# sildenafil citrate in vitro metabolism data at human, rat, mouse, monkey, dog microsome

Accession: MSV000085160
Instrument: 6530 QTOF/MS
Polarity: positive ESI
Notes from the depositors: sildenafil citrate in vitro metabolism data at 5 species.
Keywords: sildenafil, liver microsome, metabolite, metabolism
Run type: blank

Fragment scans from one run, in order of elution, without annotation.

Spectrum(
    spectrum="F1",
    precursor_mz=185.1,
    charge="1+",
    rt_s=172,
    masses=np.array([101.0,101.7,102.0,102.3,102.9,103.1,103.2,103.7,104.0,105.0,105.3,105.8,107.0,118.9,123.0,123.4,126.9,127.9,129.5,130.2,131.0,141.1,145.0,162.9,163.1,166.4,168.0]),
    heights=np.array([0.313,0.036,0.168,0.027,1.000,0.039,0.058,0.028,0.160,0.134,0.030,0.025,0.051,0.239,0.174,0.024,0.354,0.059,0.022,0.097,0.086,0.024,0.056,0.263,0.028,0.021,0.021])
)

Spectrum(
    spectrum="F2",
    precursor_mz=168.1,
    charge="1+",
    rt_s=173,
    masses=np.array([102.9,105.4,108.6,115.1,115.4,118.9,123.1,126.9,134.7,135.9,138.3,149.6,151.7,162.9]),
    heights=np.array([1.000,0.099,0.097,0.191,0.098,0.499,0.096,0.114,0.162,0.120,0.106,0.159,0.107,0.152])
)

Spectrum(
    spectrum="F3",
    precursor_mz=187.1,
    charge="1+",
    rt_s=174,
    masses=np.array([101.0,102.9,103.0,103.1,103.2,103.4,103.9,104.9,105.0,105.0,105.1,106.5,109.1,110.0,113.0,116.6,118.1,122.9,128.1,143.9,144.8,144.9,147.8,162.9,174.9,176.0,176.9]),
    heights=np.array([1.000,0.377,0.285,0.078,0.147,0.157,0.088,0.303,0.329,0.282,0.220,0.078,0.229,0.627,0.184,0.083,0.116,0.329,0.091,0.693,0.109,0.094,0.145,0.083,0.092,0.088,0.203])
)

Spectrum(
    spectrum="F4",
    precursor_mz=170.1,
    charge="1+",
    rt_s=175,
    masses=np.array([102.9,103.1,103.4,104.9,123.0,126.9,135.3,142.9,143.0,143.9,146.5,166.7]),
    heights=np.array([1.000,0.050,0.087,0.312,0.088,0.081,0.037,0.253,0.081,0.096,0.105,0.037])
)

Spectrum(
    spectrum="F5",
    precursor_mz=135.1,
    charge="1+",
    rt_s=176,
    masses=np.array([100.5,102.9,103.9,104.9,105.9,108.6,118.9,119.0,119.7,121.1,127.7,132.4,134.9,135.0,135.1]),
    heights=np.array([0.056,0.138,0.055,0.090,0.078,0.056,0.188,0.754,0.079,0.794,0.063,0.062,1.000,0.062,0.097])
)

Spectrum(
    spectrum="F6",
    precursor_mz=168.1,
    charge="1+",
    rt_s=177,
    masses=np.array([101.0,102.9,103.3,103.9,104.2,104.9,105.0,110.0,111.1,116.1,116.8,118.2,118.9,118.9,130.5,131.0,141.2,163.3]),
    heights=np.array([0.948,1.000,0.231,0.120,0.108,0.430,0.205,0.357,0.168,0.106,0.105,0.126,0.151,0.155,0.137,0.448,0.119,0.112])
)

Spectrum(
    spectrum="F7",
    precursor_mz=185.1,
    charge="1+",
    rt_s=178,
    masses=np.array([100.2,101.0,102.9,103.0,103.1,103.9,104.9,107.2,117.3,118.3,119.1,119.3,122.0,123.0,123.0,123.4,126.9,127.9,130.4,138.9,140.9,142.9,143.9,144.0,145.0,158.4,162.9,163.1]),
    heights=np.array([0.013,0.026,1.000,0.037,0.026,0.064,0.317,0.013,0.012,0.018,0.013,0.018,0.033,0.156,0.066,0.020,0.092,0.024,0.014,0.049,0.014,0.110,0.046,0.078,0.017,0.016,0.132,0.012])
)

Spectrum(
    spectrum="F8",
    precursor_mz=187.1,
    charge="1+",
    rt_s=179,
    masses=np.array([101.0,102.0,102.9,103.0,103.0,103.1,103.2,103.3,103.5,103.9,104.9,108.9,118.9,127.1,130.9,132.0,134.3,142.0,142.9,145.1,147.2,147.7,147.8,162.9,176.9]),
    heights=np.array([0.066,0.146,1.000,0.067,0.109,0.076,0.106,0.146,0.073,0.831,0.263,0.052,0.438,0.094,0.184,0.240,0.080,0.094,0.597,0.059,0.072,0.072,0.055,0.136,0.118])
)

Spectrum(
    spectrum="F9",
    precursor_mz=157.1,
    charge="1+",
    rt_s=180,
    masses=np.array([101.0,102.1,102.9,103.0,103.1,103.6,105.9,109.0,109.0,110.7,112.9,118.9,120.3,133.0,141.7,142.4]),
    heights=np.array([0.319,0.016,1.000,0.016,0.020,0.020,0.016,0.109,0.025,0.084,0.016,0.096,0.016,0.030,0.016,0.022])
)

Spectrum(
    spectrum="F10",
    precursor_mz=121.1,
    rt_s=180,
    masses=np.array([102.9,102.9,103.9,104.4,104.9,106.1,106.8,107.0,107.3,112.2,113.0,113.5,114.8,115.3,121.1,121.2]),
    heights=np.array([0.032,1.000,0.343,0.069,0.103,0.206,0.068,0.047,0.032,0.041,0.039,0.047,0.047,0.057,0.759,0.043])
)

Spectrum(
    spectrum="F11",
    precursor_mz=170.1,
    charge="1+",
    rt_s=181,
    masses=np.array([102.9,103.1,103.9,111.0,111.1,116.1,117.9,122.9,125.2,139.0,151.3,155.5,156.6]),
    heights=np.array([1.000,0.040,0.137,0.035,0.027,0.038,0.027,0.090,0.032,0.179,0.052,0.029,0.029])
)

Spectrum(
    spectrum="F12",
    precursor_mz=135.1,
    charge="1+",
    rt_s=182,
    masses=np.array([102.9,108.1,108.1,126.7,126.9,134.9]),
    heights=np.array([1.000,0.262,0.083,0.094,0.104,0.182])
)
